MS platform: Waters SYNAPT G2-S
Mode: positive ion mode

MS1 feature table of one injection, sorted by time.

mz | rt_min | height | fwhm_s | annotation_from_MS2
385.122 | 4.83 | 1.7e4 | 12 |
391.132 | 4.83 | 1.6e4 | 12 |
293.137 | 4.83 | 1.5e4 | 16 |
135.117 | 4.83 | 1.0e4 | 16 |
265.143 | 4.83 | 7.9e3 | 20 |
107.086 | 4.83 | 7.5e3 | 16 |
193.120 | 4.83 | 7.2e3 | 16 |
400.080 | 4.83 | 6.0e3 | 12 |
153.127 | 4.83 | 4.7e3 | 12 |
328.211 | 4.89 | 1.2e4 | 13 |
412.188 | 4.97 | 1.6e4 | 16 |
411.160 | 4.97 | 1.0e4 | 16 |
121.065 | 4.97 | 6.2e3 | 21 |
165.090 | 5.02 | 5.0e3 | 25 |
449.176 | 5.10 | 6.2e4 | 20 |
330.226 | 5.10 | 5.5e4 | 12 |
180.102 | 5.10 | 4.3e4 | 12 |
369.150 | 5.10 | 3.9e4 | 15 |
267.120 | 5.10 | 2.3e4 | 12 |
305.185 | 5.10 | 1.9e4 | 25 |
151.075 | 5.10 | 1.7e4 | 20 |
424.188 | 5.10 | 1.2e4 | 12 |
247.132 | 5.10 | 7.0e3 | 20 |
428.229 | 5.10 | 5.1e3 | 20 |
193.121 | 5.10 | 3.7e3 | 15 |
303.085 | 5.16 | 3.7e4 | 16 |
501.097 | 5.16 | 9.9e3 | 16 |
371.166 | 5.16 | 7.5e3 | 16 |
203.106 | 5.16 | 4.4e3 | 20 |
473.237 | 5.22 | 1.0e4 | 20 |
286.200 | 5.43 | 2.6e6 | 13 |
227.127 | 5.43 | 8.6e4 | 13 |
249.109 | 5.43 | 2.0e4 | 13 |
308.182 | 5.43 | 2.0e4 | 16 |
463.155 | 5.57 | 4.8e5 | 20 | C21H28NaO10+
151.075 | 5.57 | 1.7e5 | 12 | C9H11O2+
247.132 | 5.57 | 6.1e4 | 12 | C15H19O3+
330.226 | 5.57 | 5.6e4 | 12 |
479.125 | 5.57 | 4.4e4 | 20 |
265.142 | 5.57 | 3.1e4 | 17 |
229.122 | 5.57 | 1.6e4 | 12 |
485.137 | 5.57 | 9.6e3 | 24 |
203.106 | 5.57 | 7.4e3 | 12 |
431.186 | 5.63 | 8.6e3 | 20 |
299.127 | 5.63 | 8.1e3 | 12 |
698.258 | 5.69 | 7.6e3 | 12 |
401.176 | 5.69 | 6.5e3 | 28 |
407.164 | 5.77 | 1.3e4 | 32 |
286.200 | 5.83 | 6.1e4 | 17 |
371.166 | 5.83 | 3.1e4 | 13 |
328.210 | 5.83 | 1.1e4 | 22 |
295.152 | 5.83 | 8.5e3 | 24 |
130.050 | 5.83 | 4.7e3 | 22 |
425.140 | 5.83 | 3.5e3 | 22 |
374.251 | 5.91 | 9.9e3 | 25 |
249.110 | 5.91 | 9.4e3 | 17 |
611.321 | 5.91 | 5.8e3 | 12 |
307.162 | 5.91 | 5.4e3 | 41 |
331.225 | 5.97 | 7.3e4 | 29 | C21H31O3+
565.259 | 5.97 | 5.3e4 | 20 | C27H42NaO11+
313.215 | 5.97 | 2.4e4 | 20 |
369.150 | 5.97 | 1.4e4 | 20 |
349.235 | 5.97 | 1.3e4 | 16 |
271.204 | 5.97 | 9.2e3 | 20 |
530.246 | 5.97 | 5.3e3 | 17 |
473.197 | 5.97 | 3.6e3 | 29 |
237.184 | 5.97 | 3.6e3 | 29 |
330.226 | 6.05 | 1.6e5 | 16 |
180.102 | 6.05 | 1.2e5 | 16 | C10H14NO2+
469.202 | 6.05 | 2.1e4 | 24 |
298.200 | 6.05 | 2.0e4 | 16 |
306.096 | 6.05 | 1.9e4 | 17 |
411.160 | 6.05 | 1.5e4 | 20 |
203.106 | 6.05 | 7.5e3 | 20 |
199.021 | 6.05 | 7.5e3 | 16 |
372.236 | 6.05 | 7.2e3 | 16 |
235.130 | 6.05 | 6.3e3 | 16 |
356.242 | 6.05 | 3.9e3 | 20 |
229.123 | 6.05 | 3.9e3 | 46 |
327.167 | 6.05 | 3.9e3 | 20 |
120.081 | 6.05 | 3.4e3 | 29 |
288.216 | 6.11 | 7.8e4 | 25 |
463.155 | 6.11 | 3.4e4 | 17 |
455.222 | 6.11 | 1.8e4 | 24 |
151.075 | 6.11 | 1.5e4 | 17 |
303.169 | 6.11 | 1.3e4 | 21 |
435.197 | 6.11 | 1.2e4 | 25 |
435.160 | 6.11 | 9.7e3 | 17 |
477.171 | 6.11 | 8.5e3 | 21 |
247.132 | 6.11 | 6.7e3 | 17 |
247.093 | 6.11 | 6.5e3 | 17 |
201.127 | 6.11 | 6.4e3 | 17 |
201.163 | 6.11 | 6.1e3 | 17 |
229.143 | 6.11 | 5.0e3 | 24 |
165.090 | 6.11 | 4.8e3 | 12 |
168.101 | 6.11 | 4.3e3 | 17 |
245.116 | 6.11 | 3.7e3 | 25 |
427.155 | 6.11 | 3.5e3 | 21 |
253.142 | 6.17 | 1.4e5 | 16 |
123.117 | 6.17 | 3.0e4 | 24 |
275.124 | 6.17 | 2.0e4 | 21 |
151.112 | 6.17 | 1.1e4 | 21 |
455.186 | 6.17 | 1.0e4 | 16 |
501.227 | 6.17 | 7.0e3 | 25 |
308.184 | 6.17 | 6.7e3 | 21 |
401.176 | 6.17 | 4.4e3 | 17 |
169.122 | 6.17 | 4.3e3 | 38 |
310.200 | 6.25 | 3.1e6 | 25 |
251.127 | 6.25 | 8.1e4 | 25 |
145.065 | 6.25 | 4.1e4 | 21 |
504.263 | 6.25 | 1.2e4 | 17 |
149.096 | 6.25 | 1.2e4 | 29 |
273.108 | 6.25 | 1.1e4 | 17 |
131.086 | 6.25 | 1.0e4 | 17 |
332.185 | 6.25 | 9.4e3 | 13 |
115.054 | 6.25 | 9.1e3 | 17 |
263.126 | 6.25 | 5.2e3 | 33 |
105.070 | 6.25 | 5.1e3 | 55 |
117.070 | 6.25 | 4.8e3 | 21 |
285.181 | 6.25 | 3.9e3 | 24 |
300.216 | 6.31 | 4.2e5 | 17 | C16H30NO4+
475.245 | 6.31 | 2.5e5 | 22 |
464.298 | 6.31 | 9.3e4 | 21 |
457.202 | 6.31 | 7.8e4 | 17 |
241.142 | 6.31 | 1.7e4 | 12 |
525.266 | 6.31 | 1.6e4 | 22 |
481.277 | 6.31 | 1.3e4 | 29 |
223.169 | 6.31 | 1.1e4 | 17 |
507.256 | 6.31 | 1.1e4 | 17 |
371.257 | 6.31 | 6.4e3 | 25 |
205.158 | 6.31 | 6.3e3 | 21 |
581.232 | 6.31 | 5.8e3 | 21 |
139.112 | 6.31 | 5.2e3 | 21 |
281.172 | 6.31 | 5.1e3 | 36 |
283.205 | 6.31 | 5.1e3 | 13 |
409.145 | 6.31 | 5.0e3 | 21 |
187.148 | 6.31 | 4.1e3 | 55 |
318.209 | 6.31 | 4.0e3 | 17 |
297.220 | 6.31 | 4.0e3 | 29 |
399.199 | 6.31 | 3.7e3 | 36 |
159.117 | 6.31 | 3.7e3 | 82 |
297.167 | 6.31 | 3.6e3 | 29 |
274.143 | 6.39 | 6.0e4 | 13 | C16H20NO3+
347.220 | 6.39 | 5.1e4 | 21 |
288.158 | 6.39 | 3.4e4 | 21 |
329.209 | 6.39 | 3.2e4 | 17 |
296.124 | 6.39 | 1.8e4 | 17 |
505.238 | 6.39 | 1.6e4 | 13 |
398.252 | 6.39 | 1.0e4 | 29 |
491.264 | 6.39 | 5.2e3 | 25 |
133.101 | 6.39 | 4.3e3 | 70 |
145.101 | 6.39 | 3.9e3 | 79 |
165.091 | 6.39 | 3.8e3 | 24 |
395.239 | 6.39 | 3.4e3 | 53 |
358.257 | 6.45 | 1.1e5 | 17 |
305.184 | 6.45 | 4.4e4 | 17 |
365.119 | 6.45 | 3.0e4 | 17 |
253.194 | 6.45 | 2.3e4 | 13 |
271.204 | 6.45 | 2.2e4 | 13 |
121.101 | 6.45 | 1.9e4 | 25 |
354.226 | 6.45 | 7.9e3 | 21 |
433.194 | 6.45 | 6.3e3 | 21 |
293.185 | 6.45 | 4.5e3 | 46 |
453.170 | 6.53 | 2.0e4 | 12 |
267.122 | 6.53 | 1.9e4 | 26 |
476.190 | 6.53 | 9.7e3 | 34 |
277.141 | 6.53 | 6.6e3 | 33 |
735.355 | 6.53 | 5.2e3 | 24 |
135.080 | 6.53 | 5.1e3 | 24 |
333.242 | 6.53 | 4.6e3 | 26 |
351.213 | 6.53 | 3.8e3 | 16 |
393.223 | 6.53 | 3.6e3 | 62 |
119.086 | 6.53 | 3.5e3 | 70 |
463.230 | 6.53 | 3.4e3 | 21 |
336.216 | 6.59 | 4.9e4 | 12 |
413.176 | 6.59 | 4.2e4 | 17 |
344.241 | 6.59 | 3.9e4 | 21 |
412.282 | 6.59 | 3.7e4 | 34 |
511.281 | 6.59 | 3.3e4 | 17 |
287.199 | 6.59 | 2.7e4 | 17 |
400.267 | 6.59 | 2.6e4 | 12 |
453.207 | 6.59 | 2.5e4 | 17 |
448.303 | 6.59 | 1.8e4 | 25 |
503.222 | 6.59 | 1.5e4 | 16 |
237.147 | 6.59 | 1.4e4 | 17 |
337.251 | 6.59 | 1.3e4 | 21 |
295.150 | 6.59 | 1.1e4 | 17 |
435.197 | 6.59 | 8.7e3 | 17 |
191.106 | 6.59 | 8.1e3 | 38 |
427.193 | 6.59 | 5.9e3 | 29 |
389.118 | 6.59 | 5.9e3 | 17 |
411.233 | 6.59 | 5.2e3 | 25 |
323.181 | 6.59 | 5.0e3 | 17 |
353.156 | 6.59 | 4.1e3 | 24 |
219.174 | 6.59 | 3.5e3 | 17 |
319.240 | 6.59 | 3.4e3 | 43 |
302.231 | 6.65 | 1.1e6 | 16 |
177.091 | 6.65 | 3.3e4 | 24 |
135.117 | 6.65 | 2.9e4 | 16 |
257.153 | 6.65 | 1.2e4 | 34 |
439.191 | 6.65 | 1.0e4 | 38 |
293.173 | 6.65 | 8.5e3 | 38 |
189.090 | 6.65 | 5.9e3 | 29 |
107.086 | 6.65 | 5.8e3 | 46 |
247.168 | 6.65 | 5.8e3 | 29 |
324.215 | 6.65 | 5.1e3 | 16 |
137.060 | 6.65 | 5.0e3 | 17 |
265.140 | 6.65 | 4.0e3 | 12 |
529.259 | 6.65 | 3.8e3 | 29 |
389.267 | 6.65 | 3.6e3 | 41 |
109.101 | 6.65 | 3.5e3 | 58 |
430.293 | 6.73 | 5.8e4 | 25 |
353.245 | 6.73 | 7.2e3 | 17 |
549.264 | 6.73 | 6.1e3 | 24 |
512.262 | 6.73 | 5.5e3 | 17 |
203.179 | 6.73 | 5.2e3 | 21 |
551.279 | 6.73 | 4.6e3 | 24 |
215.105 | 6.73 | 3.7e3 | 41 |
299.236 | 6.73 | 3.4e3 | 29 |
314.232 | 6.79 | 1.2e6 | 17 |
356.242 | 6.79 | 2.2e5 | 13 |
513.296 | 6.79 | 7.4e4 | 17 |
459.218 | 6.79 | 5.7e4 | 17 |
451.192 | 6.79 | 2.5e4 | 29 |
595.346 | 6.79 | 1.9e4 | 17 |
402.283 | 6.79 | 1.1e4 | 21 |
279.157 | 6.79 | 1.1e4 | 17 |
326.231 | 6.79 | 9.0e3 | 12 |
151.075 | 6.79 | 7.6e3 | 29 |
289.178 | 6.79 | 6.5e3 | 12 |
207.174 | 6.79 | 6.2e3 | 17 |
437.213 | 6.79 | 5.1e3 | 17 |
204.086 | 6.79 | 4.5e3 | 38 |
307.188 | 6.79 | 4.0e3 | 24 |
483.217 | 6.79 | 4.0e3 | 29 |
147.117 | 6.79 | 3.8e3 | 79 |
481.202 | 6.79 | 3.8e3 | 34 |
231.137 | 6.79 | 3.5e3 | 29 |
259.131 | 6.79 | 3.5e3 | 33 |
263.162 | 6.79 | 3.5e3 | 50 |
193.122 | 6.79 | 3.4e3 | 29 |
357.277 | 6.87 | 5.6e4 | 13 |
199.021 | 6.87 | 5.1e4 | 17 |
561.339 | 6.87 | 2.6e4 | 17 |
391.134 | 6.87 | 2.2e4 | 21 |
589.295 | 6.87 | 1.1e4 | 24 |
533.269 | 6.87 | 8.1e3 | 37 |
217.031 | 6.87 | 7.3e3 | 17 |
321.176 | 6.87 | 7.1e3 | 22 |
235.168 | 6.87 | 7.1e3 | 22 |
173.132 | 6.87 | 3.9e3 | 51 |
363.177 | 6.87 | 3.6e3 | 38 |
593.326 | 6.87 | 3.5e3 | 21 |
358.257 | 6.94 | 2.8e6 | 13 |
237.148 | 6.94 | 3.8e4 | 17 |
591.311 | 6.94 | 2.8e4 | 13 |
355.261 | 6.94 | 2.7e4 | 25 |
485.233 | 6.94 | 2.4e4 | 17 |
321.166 | 6.94 | 1.6e4 | 21 |
161.132 | 6.94 | 9.3e3 | 17 |
373.272 | 6.94 | 9.0e3 | 21 |
376.212 | 6.94 | 7.1e3 | 21 |
319.189 | 6.94 | 4.8e3 | 21 |
179.142 | 6.94 | 4.6e3 | 25 |
301.179 | 6.94 | 4.6e3 | 33 |
137.133 | 6.94 | 4.5e3 | 17 |
251.199 | 6.94 | 4.3e3 | 24 |
455.223 | 6.94 | 4.1e3 | 24 |
195.138 | 6.94 | 3.8e3 | 24 |
317.173 | 7.02 | 1.1e4 | 24 |
412.283 | 7.02 | 9.8e3 | 21 |
415.192 | 7.02 | 6.4e3 | 25 |
535.286 | 7.02 | 4.8e3 | 25 |
160.060 | 7.02 | 4.6e3 | 21 |
253.140 | 7.02 | 3.6e3 | 16 |
441.208 | 7.08 | 6.9e4 | 17 |
328.247 | 7.08 | 6.6e4 | 17 |
291.119 | 7.08 | 2.2e4 | 12 |
251.127 | 7.08 | 1.5e4 | 20 |
369.150 | 7.08 | 1.3e4 | 24 |
651.367 | 7.08 | 1.1e4 | 12 |
189.163 | 7.08 | 8.5e3 | 17 |
265.178 | 7.08 | 7.9e3 | 17 |
207.174 | 7.08 | 6.0e3 | 17 |
457.180 | 7.08 | 5.9e3 | 25 |
261.109 | 7.08 | 5.1e3 | 20 |
479.223 | 7.08 | 4.5e3 | 17 |
483.220 | 7.08 | 4.0e3 | 20 |
413.264 | 7.08 | 3.6e3 | 78 |
340.247 | 7.14 | 5.1e4 | 15 |
255.210 | 7.14 | 4.3e4 | 12 |
317.250 | 7.14 | 2.2e4 | 29 |
341.249 | 7.14 | 2.0e4 | 15 |
489.243 | 7.14 | 1.8e4 | 12 |
413.176 | 7.14 | 1.3e4 | 12 |
437.212 | 7.14 | 1.3e4 | 15 |
273.220 | 7.14 | 1.3e4 | 12 |
393.150 | 7.14 | 1.2e4 | 17 |
449.250 | 7.14 | 3.7e3 | 25 |
414.299 | 7.22 | 1.3e5 | 17 |
432.309 | 7.22 | 2.5e4 | 15 |
512.264 | 7.22 | 8.6e3 | 13 |
339.267 | 7.22 | 6.9e3 | 20 |
487.248 | 7.22 | 3.4e3 | 34 |
555.307 | 7.27 | 1.9e5 | 13 |
342.263 | 7.27 | 3.6e4 | 12 |
513.265 | 7.27 | 1.5e4 | 17 |
384.273 | 7.27 | 1.4e4 | 25 |
470.285 | 7.27 | 6.4e3 | 46 |
279.231 | 7.27 | 4.9e3 | 21 |
443.223 | 7.27 | 3.7e3 | 17 |
446.288 | 7.35 | 6.3e3 | 33 |
455.224 | 7.35 | 6.2e3 | 17 |
533.309 | 7.35 | 4.4e3 | 21 |
591.311 | 7.41 | 2.2e4 | 17 |
430.293 | 7.41 | 7.3e3 | 20 |
386.288 | 7.41 | 6.5e3 | 21 |
412.283 | 7.49 | 5.6e3 | 20 |
319.189 | 7.49 | 4.9e3 | 28 |
465.207 | 7.49 | 4.5e3 | 17 |
370.202 | 7.49 | 4.0e3 | 20 |
288.288 | 7.55 | 4.5e4 | 16 |
237.148 | 7.61 | 9.6e3 | 23 |
493.274 | 7.69 | 3.7e3 | 16 |
449.248 | 7.69 | 3.5e3 | 16 |
209.117 | 7.75 | 1.9e4 | 16 |
316.320 | 8.07 | 8.8e3 | 12 |
285.203 | 8.07 | 6.2e3 | 15 |
139.988 | 8.21 | 6.0e3 | 120 |
357.277 | 8.21 | 4.2e3 | 33 |
359.239 | 8.29 | 1.4e4 | 13 |
100.957 | 8.29 | 3.8e3 | 115 |
332.330 | 8.42 | 3.1e4 | 15 |
322.270 | 8.67 | 5.3e3 | 16 |
365.134 | 8.75 | 3.4e4 | 16 |
395.239 | 8.75 | 5.7e3 | 13 |
335.124 | 8.81 | 2.1e5 | 12 |
313.234 | 8.81 | 7.7e3 | 16 |
149.023 | 8.81 | 4.8e3 | 12 |
301.140 | 8.89 | 3.7e4 | 12 |
283.223 | 9.14 | 1.4e4 | 13 |
327.250 | 9.14 | 7.6e3 | 16 |
375.249 | 9.22 | 4.1e3 | 16 |
331.223 | 9.22 | 3.9e3 | 20 |
419.275 | 9.22 | 3.4e3 | 16 |
350.265 | 9.28 | 1.1e4 | 13 |
282.278 | 9.28 | 4.6e3 | 13 |
297.239 | 9.36 | 2.8e4 | 12 |
228.232 | 9.36 | 4.6e3 | 35 |
561.394 | 9.42 | 1.7e4 | 17 |
473.343 | 9.42 | 1.5e4 | 17 |
341.265 | 9.42 | 1.1e4 | 20 |
429.316 | 9.42 | 4.9e3 | 17 |
447.270 | 9.47 | 5.9e3 | 20 |
385.290 | 9.47 | 5.2e3 | 15 |
170.096 | 9.55 | 7.2e3 | 244 |
311.254 | 9.61 | 4.8e4 | 17 |
355.280 | 9.61 | 1.9e4 | 17 |
487.359 | 9.61 | 5.9e3 | 17 |
443.332 | 9.61 | 4.6e3 | 20 |
327.229 | 9.61 | 3.9e3 | 25 |
371.254 | 9.61 | 3.5e3 | 17 |
531.383 | 9.69 | 1.2e4 | 12 |
337.233 | 9.69 | 1.0e4 | 13 |
144.102 | 9.69 | 8.5e3 | 117 |
282.278 | 9.75 | 6.7e3 | 20 |
282.221 | 9.83 | 4.8e3 | 20 |
550.626 | 9.89 | 1.2e4 | 12 |
325.270 | 9.94 | 1.0e4 | 15 |
369.295 | 10.02 | 1.4e4 | 16 |
413.321 | 10.02 | 7.0e3 | 16 |
457.348 | 10.02 | 3.3e3 | 32 |
427.337 | 10.30 | 4.1e3 | 15 |
393.295 | 10.63 | 7.3e3 | 13 |
217.104 | 10.68 | 4.1e3 | 248 |
173.078 | 10.68 | 3.7e3 | 252 |
610.181 | 10.82 | 9.7e3 | 12 |
631.110 | 10.82 | 6.6e3 | 16 |
537.354 | 12.08 | 3.6e3 | 20 |
557.091 | 12.74 | 2.4e4 | 15 |
536.162 | 12.74 | 9.4e3 | 15 |
124.087 | 13.14 | 2.1e4 | 23 |
102.128 | 13.20 | 5.4e3 | 15 |
229.140 | 13.20 | 4.3e3 | 244 |
144.982 | 13.20 | 4.2e3 | 56 |
258.898 | 13.28 | 1.0e4 | 17 |
103.956 | 13.28 | 6.1e3 | 179 |
139.988 | 13.42 | 2.0e5 | 17 |
184.885 | 13.56 | 7.0e3 | 15 |
113.964 | 13.67 | 2.1e4 | 32 |
141.959 | 13.67 | 6.3e3 | 43 |
137.988 | 13.81 | 1.8e4 | 39 |
190.933 | 13.81 | 9.0e3 | 52 |
126.972 | 13.81 | 5.0e3 | 44 |
112.956 | 13.81 | 4.2e3 | 47 |
158.961 | 13.81 | 3.7e3 | 39 |
117.935 | 13.88 | 3.6e3 | 47 |
159.957 | 13.88 | 3.6e3 | 52 |
